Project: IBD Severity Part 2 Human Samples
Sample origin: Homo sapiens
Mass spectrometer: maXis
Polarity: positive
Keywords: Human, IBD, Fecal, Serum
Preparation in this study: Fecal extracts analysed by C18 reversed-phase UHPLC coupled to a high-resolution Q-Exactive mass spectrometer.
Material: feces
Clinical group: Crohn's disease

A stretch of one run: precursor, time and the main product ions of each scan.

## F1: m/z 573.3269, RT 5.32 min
73.0278	20
80.0537	24
87.0427	16
89.0593	70
90.0652	5
102.0668	52
111.0717	8
117.0917	8
124.0797	63
131.0685	14
133.0854	100
134.0901	5
137.0638	7
144.0760	37
146.0924	29
155.0978	14
157.0831	5
166.0888	36
168.1060	12
177.1118	69
178.1136	8
188.1028	30
196.0847	7
199.1248	7
210.1168	11
219.1135	5
221.1374	23
232.1256	9
251.1382	5
254.1438	17
265.1583	5
283.1736	6
437.2357	9
481.2579	14
525.2900	11
571.3318	9

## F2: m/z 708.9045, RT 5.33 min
73.0275	20
80.0541	18
87.0439	18
89.0594	77
102.0666	42
115.0755	6
124.0801	46
131.0695	4
133.0857	100
134.0899	7
144.0761	14
146.0932	18
155.0978	12
159.0985	4
166.0889	17
168.1064	8
175.0932	5
177.1122	50
188.1029	13
190.1187	4
193.1091	5
196.0842	5
199.0931	7
210.1153	10
221.1374	10
232.1285	5
243.1188	4
254.1413	7
265.1688	5
349.1818	4
393.2051	5
419.2238	6
526.2952	4
569.3110	6
595.3267	4
701.3964	4

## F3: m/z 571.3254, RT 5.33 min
73.0289	16
73.0643	4
80.0546	15
87.0435	4
89.0592	66
102.0668	33
117.0904	8
124.0799	48
131.0700	12
133.0850	100
134.0872	8
144.0763	15
146.0930	22
155.0989	16
157.0833	4
164.1008	4
166.0892	31
168.1076	11
175.0894	6
177.1118	49
178.1146	4
188.1023	18
190.0936	4
193.1077	4
199.0930	6
210.1168	12
221.1371	12
232.1325	7
235.7919	5
254.1448	6
276.1522	6
381.1897	4
393.2095	5
437.2335	5
569.3149	4
571.3310	8

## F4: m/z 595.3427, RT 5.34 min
58.0412	3
73.0281	20
80.0539	9
87.0433	7
89.0588	44
90.0628	4
102.0668	15
113.0600	3
124.0789	19
131.0703	6
133.0854	35
134.0904	3
137.0621	5
144.0766	7
146.0939	7
166.0892	10
168.1062	3
175.0959	3
177.1118	15
180.1019	100
181.1051	13
188.1033	7
190.1182	3
196.0829	3
221.1366	5
277.0976	3
303.1699	27
304.1726	8
305.1859	3
331.1726	3
345.1787	5
470.2626	11
471.2668	5
525.2895	3
569.3114	3
595.3417	3

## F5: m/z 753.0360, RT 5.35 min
80.0541	7
87.0434	12
89.0587	33
102.0676	28
117.0915	6
124.0804	32
131.0701	9
133.0850	100
134.0877	6
144.0764	17
146.0934	32
155.0976	11
166.0917	9
168.1053	15
175.0955	9
177.1114	54
178.1132	7
179.0949	5
187.0971	6
188.1041	30
190.1219	8
199.1249	15
201.1092	6
210.1158	14
221.1390	21
232.1295	21
265.1429	10
265.1649	14
267.1491	6
276.1541	7
309.1941	7
349.1829	5
397.2288	8
419.2266	6
569.3174	6
676.1344	5

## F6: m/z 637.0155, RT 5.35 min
73.0284	9
73.0649	5
80.0537	15
87.0424	11
89.0595	56
102.0668	38
111.0719	4
117.0896	8
124.0801	50
131.0708	5
133.0857	100
144.0760	22
146.0932	32
155.0990	16
166.0886	29
168.1057	14
175.0956	8
177.1113	57
178.1162	6
188.1027	19
190.1194	4
193.1098	6
199.1252	9
210.1168	10
221.1381	14
232.1295	14
235.7912	5
254.1444	9
265.1429	7
265.1641	8
309.1883	5
349.1853	4
437.2313	6
481.2631	6
613.3498	4
634.3531	4

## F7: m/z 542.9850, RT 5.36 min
73.0284	19
80.0537	12
89.0593	60
90.0615	6
102.0671	31
117.0887	7
124.0805	49
131.0691	12
133.0853	100
137.0621	11
143.0641	7
144.0760	36
146.0932	23
155.0979	14
161.0812	6
162.1122	12
166.0919	31
168.1065	11
177.1127	37
178.1170	8
180.1003	16
188.1032	21
199.0968	9
209.1076	6
221.1375	16
232.1256	8
249.1131	6
254.1416	12
287.1472	6
331.1711	9
349.1779	8
393.2076	14
408.2971	7
515.1608	6
525.2773	8
538.2973	7

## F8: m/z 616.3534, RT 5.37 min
73.0275	9
80.0539	17
87.0442	17
89.0591	51
102.0670	33
111.0716	5
117.0911	6
124.0801	47
133.0856	100
134.0889	9
144.0756	16
146.0931	29
155.0985	9
166.0894	31
168.1062	9
175.0959	6
177.1114	53
178.1143	5
188.1011	15
210.1145	13
221.1371	15
232.1319	6
250.8039	4
254.1424	6
265.1662	5
276.1516	4
283.1742	6
313.1515	7
315.1642	4
325.1498	9
327.1649	6
331.1702	4
481.2564	5
525.2902	4
569.3114	4
613.3372	7

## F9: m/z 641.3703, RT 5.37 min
73.0288	11
73.0636	6
80.0545	16
87.0437	15
89.0591	42
90.0631	7
102.0676	34
113.0602	6
115.0739	6
117.0920	6
124.0798	51
131.0685	6
133.0855	100
134.0877	8
144.0760	28
146.0927	36
155.0977	10
157.0840	5
166.0900	26
168.1062	13
175.0972	6
177.1122	61
188.1029	34
199.1245	8
210.1149	13
219.1216	6
221.1378	21
232.1280	17
235.7929	5
254.1416	11
265.1656	10
305.1642	5
371.2219	5
393.2071	5
639.3175	5
639.3602	5

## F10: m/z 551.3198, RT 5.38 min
58.0410	11
73.0286	11
80.0540	14
89.0592	85
102.0668	53
117.0931	8
123.0533	7
124.0791	40
131.0623	9
133.0858	100
143.0704	7
144.0769	28
146.0936	19
155.0992	14
161.0654	7
166.0898	21
168.1078	8
177.1122	62
180.1031	21
188.1025	23
190.1197	10
199.0896	8
205.1068	8
206.7776	7
210.1130	7
232.1288	25
257.1626	24
287.1466	9
293.1861	8
305.1811	11
331.1744	10
513.2874	9
538.2953	9
549.2783	9
549.3514	11
551.3251	7

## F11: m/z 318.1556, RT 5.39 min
83.0862	3
120.0796	4
126.0904	3
138.0895	3
180.1015	100
181.1044	9
182.1063	3
196.0630	2
206.0480	29
207.0528	4
224.0586	28
240.0558	2
242.0684	17
243.0740	3

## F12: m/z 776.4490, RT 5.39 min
73.0273	4
87.0441	6
89.0591	18
102.0679	6
113.0582	3
117.0924	5
124.0793	9
126.0906	2
131.0696	4
133.0854	30
144.0756	5
146.0923	8
166.0925	9
168.1072	4
175.0919	3
177.1109	15
178.1163	4
180.1014	72
181.1041	12
182.1047	3
188.1024	6
221.1328	3
283.1772	3
303.1724	4
305.1859	21
357.1813	2
359.1968	11
360.2029	4
371.1658	2
401.4796	3
470.2631	4
484.2797	100
485.2841	40
486.2869	8
487.2902	3
657.3471	2

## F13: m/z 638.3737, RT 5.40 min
73.0287	11
80.0544	15
89.0592	37
102.0669	29
117.0898	9
124.0805	40
133.0854	100
144.0770	19
146.0929	31
149.0817	6
155.0986	15
166.0899	27
168.1072	5
177.1119	62
178.1135	5
180.1013	12
188.1026	20
190.1188	10
199.1258	10
210.1163	24
221.1402	19
222.1448	5
232.1286	10
254.1458	7
265.1492	8
309.1876	5
337.1494	9
349.1429	14
367.1551	14
456.2126	13
466.2410	5
510.2267	50
511.2320	20
621.3307	5
635.3100	69
636.3134	30

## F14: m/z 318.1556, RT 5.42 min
83.0845	4
121.0855	4
137.0596	4
138.0907	7
180.1016	100
181.1044	12
206.0493	25
207.0543	3
224.0572	25
240.0612	2
242.0675	19
243.0741	2
254.0713	2
315.3525	3
316.3503	2

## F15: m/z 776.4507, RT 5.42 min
80.0540	3
87.0428	9
89.0584	16
102.0667	7
113.0615	2
124.0793	17
133.0857	28
144.0768	6
146.0947	4
166.0856	5
177.1122	17
180.1014	82
181.1047	9
182.0826	2
210.1158	5
221.1435	3
232.1293	4
254.1418	3
303.1670	3
305.1851	13
359.1936	15
360.2026	5
384.2044	2
484.2812	100
485.2832	31
486.2869	6
635.3141	2

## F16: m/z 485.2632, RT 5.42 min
85.0301	7
103.0370	4
110.0601	4
145.0978	4
146.0937	4
149.0955	4
151.0744	4
162.1126	100
163.1149	11
166.0870	3
175.9924	3
180.0995	4
231.1753	3
233.0737	3
283.1507	3
324.1624	10
331.1956	3
342.1720	5
346.1475	4
359.1954	5
426.2008	6
427.2047	4
431.2667	3
483.2622	3
483.2986	4

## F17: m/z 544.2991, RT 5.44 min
73.0283	2
89.0585	7
102.0665	4
103.0384	3
124.0798	2
133.0856	4
144.0762	3
162.1114	100
163.1152	12
180.1004	3
221.1391	2
280.1692	2
341.1918	5
383.2008	5
384.2020	2
485.2341	11

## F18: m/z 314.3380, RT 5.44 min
69.0708	3
81.0734	3
138.0860	4
156.1751	7
172.1698	8
174.1846	11
180.1022	7
186.2211	29
187.2252	4
222.0444	3
224.0609	4
242.0724	6
246.9801	3
256.0747	10
314.3409	100

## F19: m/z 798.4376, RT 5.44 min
73.0263	8
80.0538	8
87.0436	23
89.0591	54
90.0661	8
102.0678	38
117.0911	8
120.0767	7
124.0805	42
131.0685	9
133.0850	100
137.0646	9
143.0647	8
144.0767	30
146.0909	17
155.0993	22
159.1021	7
161.1126	10
166.0874	24
168.1048	13
177.1112	42
188.1025	17
190.1217	12
192.1026	9
199.1301	11
203.1243	7
212.1297	8
221.1408	7
232.1312	8
303.1661	9
494.2642	17
506.2561	9
507.2655	9
663.3089	7
701.3944	7
798.4387	18

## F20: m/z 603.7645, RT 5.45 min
73.0278	12
80.0542	15
87.0435	18
89.0594	69
102.0676	49
111.0739	6
113.0600	4
117.0897	9
124.0808	42
131.0688	11
133.0852	100
134.0885	5
137.0629	6
143.0664	8
144.0767	25
146.0931	28
155.0982	15
166.0893	32
168.1067	16
175.0947	8
177.1121	66
180.1003	9
188.1029	22
190.1193	17
199.1266	6
210.1138	11
212.1331	4
221.1375	16
232.1304	10
236.1281	5
265.1440	6
265.1650	6
393.2074	5
437.2312	5
463.2578	5
569.3016	4

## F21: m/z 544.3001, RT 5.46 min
73.0278	7
80.0525	6
89.0594	16
102.0682	13
120.0895	3
124.0782	4
133.0847	13
134.0926	4
144.0797	8
152.0589	3
161.0639	3
162.1113	100
163.1132	9
166.0872	5
177.1112	6
189.0406	4
190.1229	4
196.0831	4
232.1258	3
251.0762	4
255.1405	5
277.0979	5
331.1656	3
341.1823	5
383.1977	7
393.2050	4
413.2640	3
429.2255	3
447.2360	3
465.2500	11
485.2315	7
497.2103	5
515.2291	7
516.2354	4
535.2906	3
544.2999	4

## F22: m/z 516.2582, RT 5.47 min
89.0583	5
133.0845	3
180.1006	3
331.1327	2
413.2297	5
413.2622	2
429.2283	26
430.2313	5
431.2404	6
447.2393	33
448.2406	7
449.2525	7
455.2686	2
463.2828	3
465.2492	100
466.2537	26
467.2597	11
475.2312	2
483.2523	2
493.2473	5

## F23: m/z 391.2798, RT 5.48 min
91.0536	28
93.0694	38
95.0845	41
105.0691	42
107.0844	63
109.1000	39
119.0838	65
121.0998	49
131.0846	37
133.0989	73
135.1155	50
145.0997	61
147.1154	100
149.1306	51
157.1003	17
159.1156	59
161.1313	100
173.1298	32
175.1468	31
185.1313	33
187.1457	31
199.1470	69
201.1624	67
211.1465	26
213.1621	65
215.1773	82
227.1792	19
229.1570	16
245.1527	16
309.2556	81
310.2590	27
319.2385	25
327.2645	72
337.2500	42
355.2596	72
356.2637	21

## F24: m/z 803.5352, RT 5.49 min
73.0298	5
87.0434	6
89.0589	28
102.0655	7
113.0583	5
133.0851	23
146.0915	11
155.0955	4
159.0955	4
166.0899	4
168.1021	5
174.0790	3
175.0936	4
177.1155	15
188.1044	6
221.1371	7
223.1190	5
232.1301	4
279.8160	4
313.1531	3
413.2639	100
414.2703	37
468.2281	4
755.4087	3

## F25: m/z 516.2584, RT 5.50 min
89.0592	12
131.0596	3
133.0831	7
144.1025	2
166.0857	2
180.0998	5
196.0829	3
215.1804	5
217.8278	2
277.1035	3
317.1447	3
320.1848	2
327.1094	2
346.2003	2
365.3181	3
383.2394	3
383.3273	3
409.2036	2
413.2313	7
414.2407	3
429.2264	24
430.2323	6
431.2481	14
432.2532	4
445.2285	3
447.2377	36
448.2433	11
449.2496	9
463.2835	6
465.2488	100
466.2513	29
467.2577	13
473.3245	4
483.2579	2
488.2677	2
493.2412	3

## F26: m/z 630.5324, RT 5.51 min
73.0281	12
80.0539	21
87.0438	11
89.0591	84
102.0667	37
111.0718	8
115.0776	7
124.0806	58
131.0695	8
133.0855	100
134.0890	8
135.0969	5
144.0767	32
146.0930	27
155.0982	12
166.0896	29
168.1057	15
175.0879	6
177.1123	50
178.1188	5
188.1027	29
192.0984	6
193.1130	8
199.0949	9
199.1236	10
210.1157	11
219.1145	6
221.1368	20
232.1273	6
254.1446	10
265.1623	6
276.1533	6
569.3116	5
571.3109	5
613.3381	5
627.6823	5

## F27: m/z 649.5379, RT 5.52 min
73.0280	18
73.0666	5
80.0549	19
87.0430	9
89.0595	63
102.0673	34
113.0606	5
117.0890	11
124.0798	31
133.0853	100
137.0626	5
144.0752	28
146.0925	43
155.0970	15
166.0894	34
167.0945	5
168.1052	10
175.0963	8
177.1123	83
188.1035	17
199.1245	15
210.1141	26
219.1192	5
221.1381	20
232.1277	14
235.7888	5
254.1410	13
265.1617	5
276.1534	5
279.8196	6
280.1544	5
309.1640	6
309.1921	12
437.2363	10
463.2508	5
573.3403	5

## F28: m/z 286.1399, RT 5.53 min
81.0705	3
86.0968	5
103.0541	5
112.0744	3
115.0537	100
116.0565	13
131.0471	20
134.1013	2
135.0431	45
136.0463	3
136.0736	2
143.0487	54
144.0544	6
145.0607	3
151.0981	4
155.0596	2
157.1010	2
159.0446	17
161.0627	4
171.0444	38
172.0471	7
173.0592	14
173.1285	2
201.0541	80
202.0559	13

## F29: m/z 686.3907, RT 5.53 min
73.0298	6
80.0537	33
87.0437	14
89.0589	47
90.0627	6
102.0668	30
117.0895	8
124.0804	50
131.0702	9
133.0849	100
144.0768	11
146.0932	33
155.0984	17
164.0935	5
166.0890	25
168.1067	17
175.0955	16
177.1116	42
188.1009	11
190.1189	7
193.1122	7
199.1237	14
210.1174	20
219.1254	7
221.1315	12
232.1289	18
236.1235	6
254.1451	16
265.1368	5
265.1663	7
271.1295	5
276.1526	13
286.1428	7
287.1457	6
298.1634	9
349.1819	6

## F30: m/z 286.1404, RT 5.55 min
79.0550	3
86.0955	3
93.0713	2
103.0541	14
112.0771	3
115.0540	100
116.0578	13
117.0680	5
131.0496	7
134.0540	2
135.0441	52
136.0446	6
143.0491	63
144.0526	9
145.0617	2
151.1040	3
155.0589	3
159.0444	6
171.0434	35
173.0597	18
185.0948	2
201.0542	68
202.0578	9
224.9122	2
234.9298	3
286.1436	4

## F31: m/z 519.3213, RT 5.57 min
73.0288	7
89.0589	7
133.0853	16
137.0628	7
144.0709	6
145.0163	4
145.0555	4
159.1164	5
166.0892	5
171.1194	5
235.1331	4
309.1084	4
314.1724	5
391.1884	4
393.1956	4
395.2253	25
411.2241	5
413.2372	84
414.2393	16
414.9901	4
431.2462	100
432.2565	19
433.2458	6
447.2485	4
449.2566	56
450.2612	8
465.2570	4
467.2651	8
481.2458	9
517.3157	13

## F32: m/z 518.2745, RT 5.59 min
73.0295	6
80.0539	4
89.0588	9
102.0667	4
126.0902	4
144.1026	5
149.0938	6
188.0970	3
189.0897	5
219.1372	4
310.8623	4
349.1748	4
395.2243	32
396.2354	9
413.2354	72
414.2413	15
415.2191	4
429.2354	3
431.2469	100
432.2491	24
443.2851	3
447.2350	4
449.2562	65
450.2588	16
451.2753	4
459.2482	4
465.2450	4
467.2642	4
491.3047	5
495.2718	3
501.3275	4
515.2972	6
515.3373	4
516.2214	3
516.3311	4
516.3747	4

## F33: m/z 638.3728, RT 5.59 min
73.0280	9
80.0541	11
87.0440	11
89.0593	69
102.0668	37
124.0803	57
133.0855	100
134.0857	8
144.0766	38
146.0936	53
155.1001	36
166.0889	18
168.1066	25
177.1120	75
188.1019	12
190.1168	14
199.0943	8
199.1237	11
210.1167	30
212.1311	8
221.1382	45
232.1291	37
237.1353	7
243.1202	9
249.1332	7
254.1404	11
265.1381	13
265.1659	19
298.1721	7
309.1689	7
349.1811	8
393.2043	13
449.2233	7
481.2538	10
635.3984	41
636.4008	27

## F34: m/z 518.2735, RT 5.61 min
73.0296	3
90.0612	3
102.0683	3
122.0628	3
133.0870	4
144.0767	4
167.0512	3
251.0793	4
277.0933	3
395.2251	18
396.2363	3
413.2352	75
414.2418	15
415.2396	4
431.2466	100
432.2488	27
433.2605	3
437.2594	2
446.2337	3
449.2574	79
450.2601	23
451.2629	3
453.2460	3
465.2449	3
467.2667	26
468.2662	7
469.2690	5
473.2885	3
477.2504	4
481.2550	3
485.2851	4
495.2152	3
495.2625	13
496.2697	7
516.3317	3
516.3715	4

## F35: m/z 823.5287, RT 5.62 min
73.0288	4
87.0437	5
89.0586	6
90.9740	5
124.0791	7
126.0971	4
146.0936	6
177.1094	10
188.1004	8
221.1337	4
291.1780	4
293.1844	7
357.2815	11
381.3078	5
417.3343	9
431.2414	8
433.2055	5
449.2640	5
450.2573	6
465.2485	5
467.2701	4
656.9436	4
697.3441	4
805.5213	16
806.5231	10
819.5076	5
821.5470	5
823.5405	100

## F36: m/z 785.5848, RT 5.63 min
89.0599	7
124.0806	4
133.0846	5
143.0663	2
146.0922	3
166.0911	3
177.1110	9
188.1009	3
201.1635	2
247.1687	2
339.2678	17
340.2757	4
355.2563	4
357.2783	100
358.2809	29
359.2859	2
373.2780	7
374.2743	3
375.2885	13

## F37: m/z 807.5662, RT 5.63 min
73.0274	3
87.0447	4
131.0733	4
133.0859	5
144.0746	3
155.0964	2
168.1054	2
171.1128	2
177.1095	3
210.1189	3
219.1131	2
232.1315	3
265.1484	3
357.2782	4
411.2497	3
413.2647	35
414.2675	10
415.2150	3
415.2818	100
416.2856	26
417.2882	3
531.1562	3
582.9430	2

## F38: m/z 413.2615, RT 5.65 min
95.0846	1
105.0684	1
107.0843	1
119.0855	1
135.1153	1
143.0845	1
147.1196	1
149.1315	1
202.1654	1
215.1783	1
245.1565	1
267.2140	1
309.2491	1
316.2394	1
338.2570	1
347.1632	1
355.2641	1
356.2633	1
392.2440	1
392.7513	1
393.2106	1
394.2181	1
401.7557	1
411.2224	6
413.2650	100

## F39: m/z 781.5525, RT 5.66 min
309.2576	29
310.2603	6
337.2524	12
338.2541	3
355.2628	58
356.2663	16
357.2714	3
373.2729	100
374.2765	25
375.2801	4
391.2838	58
392.2865	16
393.2904	2

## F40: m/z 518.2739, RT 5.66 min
107.0832	2
139.0508	2
193.1243	3
196.0834	3
277.0809	2
297.1705	3
329.2403	2
331.1432	2
395.2227	2
411.1563	2
411.2250	14
412.2173	6
413.2294	4
429.2315	51
430.2330	17
431.2434	20
432.2494	4
433.2630	2
447.2425	83
448.2443	25
449.2578	14
450.2544	5
451.2391	2
465.2505	100
466.2539	23
467.2624	14
469.2406	4
483.2570	4
488.2709	3
515.3134	2
515.3567	3
515.3879	4
